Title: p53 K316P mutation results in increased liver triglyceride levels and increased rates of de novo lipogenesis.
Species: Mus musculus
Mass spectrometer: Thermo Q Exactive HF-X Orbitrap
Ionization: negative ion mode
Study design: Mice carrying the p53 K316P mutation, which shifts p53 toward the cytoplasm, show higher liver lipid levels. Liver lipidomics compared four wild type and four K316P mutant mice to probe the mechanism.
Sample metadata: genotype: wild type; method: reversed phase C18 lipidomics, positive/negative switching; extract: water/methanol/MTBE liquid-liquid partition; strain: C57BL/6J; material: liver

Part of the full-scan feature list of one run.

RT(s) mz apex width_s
894 515.0336 1.1e5 9
894 468.9921 1.1e5 39
894 483.0460 9.4e4 18
894 305.0231 9.2e4 18
895 333.1359 2.0e5 37
895 421.2277 1.3e5 15
895 347.0128 1.2e5 36
895 583.0405 1.2e5 14
895 255.2333 1.2e5 38
895 512.9985 1.1e5 14
895 268.9856 9.4e4 15
897 309.1746 7.8e5 174
897 862.6065 4.6e5 11
897 863.5036 3.2e5 18
897 454.0372 1.4e5 15
897 397.0110 1.2e5 44
897 296.9971 1.0e5 40
897 393.1725 8.2e4 18
897 271.2283 8.1e4 18
897 373.0697 7.6e4 9
898 864.5462 1.6e5 34
898 1426.9859 1.5e5 10
898 363.0067 1.5e5 52
898 523.0016 1.4e5 29
898 492.9917 1.1e5 24
898 501.0364 1.1e5 37
899 354.2043 1.5e5 33
899 1819.1978 1.4e5 33
899 387.1209 1.3e5 15
899 292.9842 1.2e5 38
899 359.0137 1.2e5 15
899 481.0112 1.0e5 33
899 240.9897 1.0e5 17
899 527.0144 9.7e4 5
899 383.0138 9.7e4 6
899 461.0241 8.6e4 11
900 397.2270 4.1e5 172
900 341.0040 1.7e5 101
900 417.0170 1.5e5 76
900 372.9912 1.3e5 103
900 231.9317 1.2e5 8
900 338.9882 1.2e5 31
900 680.9848 1.1e5 25
900 539.0342 1.0e5 25
900 342.9818 9.0e4 14
900 400.9862 8.1e4 24
902 311.1691 1.1e6 193
902 254.9866 1.8e5 69
902 505.0112 1.6e5 111
902 1472.9641 1.5e5 6
902 587.0149 1.4e5 28
902 346.9940 1.2e5 10
902 425.0225 1.1e5 20
902 220.9842 9.8e4 21
902 291.0071 8.5e4 25
902 327.1807 8.2e4 7
903 316.9843 1.5e5 96
903 280.9846 1.3e5 32
903 235.9261 1.3e5 18
903 420.9919 1.3e5 81
903 515.0146 1.2e5 17
903 453.0175 1.2e5 25
903 355.0201 1.2e5 6
903 493.0110 1.1e5 28
903 465.0172 1.0e5 17
903 302.9875 9.6e4 32
904 946.8846 2.0e5 9
904 437.0045 1.6e5 42
904 1228.8304 1.5e5 16
904 1099.0034 1.5e5 8
904 1185.8352 1.5e5 24
904 300.9915 1.5e5 110
904 340.9844 1.3e5 45
904 323.1069 1.2e5 32
904 419.0128 9.7e4 26
904 451.0392 9.5e4 17
904 257.0044 8.9e4 6
904 310.9939 8.4e4 12
905 280.9399 2.3e5 107
905 358.9949 1.6e5 108
905 442.9946 1.4e5 22
905 529.3060 1.3e5 21
905 511.0199 1.2e5 11
905 487.0014 8.8e4 15
905 472.9854 8.0e4 8
905 274.9949 6.4e4 8
907 367.2161 9.1e4 12
907 479.0143 9.0e4 12
907 360.9909 7.5e4 12
908 863.5429 4.4e5 11
908 1054.0905 2.0e5 12
908 1454.0028 1.5e5 8
908 439.0012 1.4e5 86
908 495.0080 1.3e5 17
908 551.0343 1.3e5 14
908 378.1572 1.1e5 34
908 648.0481 1.0e5 23
909 1343.1869 3.7e5 5
909 218.7223 2.3e5 20
909 485.0047 1.5e5 84
909 1425.9769 1.4e5 7
909 511.0012 1.2e5 11
909 457.0299 1.2e5 12
909 739.5129 1.1e5 11
909 573.3326 9.2e4 11
911 1427.9938 1.1e5 13
911 634.6602 9.6e4 5
911 375.0067 9.2e4 25
912 960.8987 7.8e5 7
912 1113.0176 4.3e5 8
912 1778.1998 1.4e5 29
912 1476.9997 1.2e5 8
912 787.8299 1.2e5 13
912 449.0044 8.8e4 13
912 344.9977 8.2e4 10
912 680.6197 7.7e4 11
912 218.9879 6.3e4 13
913 647.6725 2.4e5 36
913 619.6411 2.1e5 29
913 863.6044 1.7e5 5
913 845.0734 1.6e5 105
913 1422.9514 1.4e5 14
913 513.0363 1.1e5 11
913 759.7976 9.8e4 9
913 394.9765 9.5e4 12
915 744.5545 1.1e5 17
915 467.0139 1.1e5 31
915 451.0194 1.0e5 21
915 387.0061 1.0e5 5
915 861.6062 9.9e4 5
916 794.5719 2.1e5 113
916 831.6613 1.3e5 15
916 740.5242 1.0e5 17
918 1365.9760 2.0e5 75
918 549.0176 1.1e5 21
918 400.9860 1.1e5 19
918 633.0383 1.0e5 11
918 805.5810 1.0e5 16
918 481.0104 1.0e5 13
918 718.7544 9.8e4 10
918 501.0168 9.6e4 13
919 1216.8297 1.8e5 20
919 425.0045 1.5e5 11
919 555.0082 1.4e5 48
919 523.0011 1.4e5 24
919 259.0176 1.2e5 51
919 648.6757 1.2e5 27
919 892.0441 1.0e5 11
919 394.9945 9.4e4 7
920 864.5234 1.6e5 17
920 465.3050 1.3e5 29
920 1127.0379 1.2e5 5
922 1800.1188 6.5e5 21
922 843.0658 1.8e5 71
922 1856.6911 1.7e5 28
922 290.9872 1.1e5 8
922 502.9956 1.1e5 8
922 517.0111 1.0e5 12
922 355.0197 9.4e4 12
922 317.0032 8.3e4 20
923 1858.6952 1.6e5 27
923 313.0481 1.3e5 24
923 346.9941 1.3e5 17
923 360.9911 1.2e5 19
923 447.0267 1.1e5 9
923 513.0177 1.0e5 11
923 323.1905 8.7e4 11
924 633.6568 2.5e5 44
924 218.7179 1.9e5 17
924 569.0240 1.3e5 37
924 469.2845 1.2e5 43
924 495.0075 1.2e5 7
924 454.0368 1.1e5 23
924 1469.9460 1.1e5 9
924 248.9959 1.1e5 63
924 302.9876 1.0e5 15
924 268.9854 1.0e5 17
924 488.9986 8.8e4 11
924 240.9893 8.1e4 13
925 661.6881 2.9e5 45
925 1096.1358 1.6e5 10
925 680.0374 1.5e5 27
925 690.7230 1.5e5 27
925 806.4987 1.1e5 5
925 249.9783 1.0e5 33
925 471.0075 8.8e4 15
925 393.0166 8.3e4 16
927 675.7035 3.3e5 41
927 1857.6934 1.8e5 30
927 1421.9495 1.6e5 42
927 348.9910 1.2e5 35
927 540.9921 1.1e5 8
927 340.9844 9.7e4 8
928 1799.1137 6.5e5 31
928 832.5130 1.2e5 12
928 331.0002 1.1e5 24
928 483.0455 1.1e5 19
928 513.3101 8.5e4 11
928 415.0199 8.0e4 8
928 404.9979 7.8e4 24
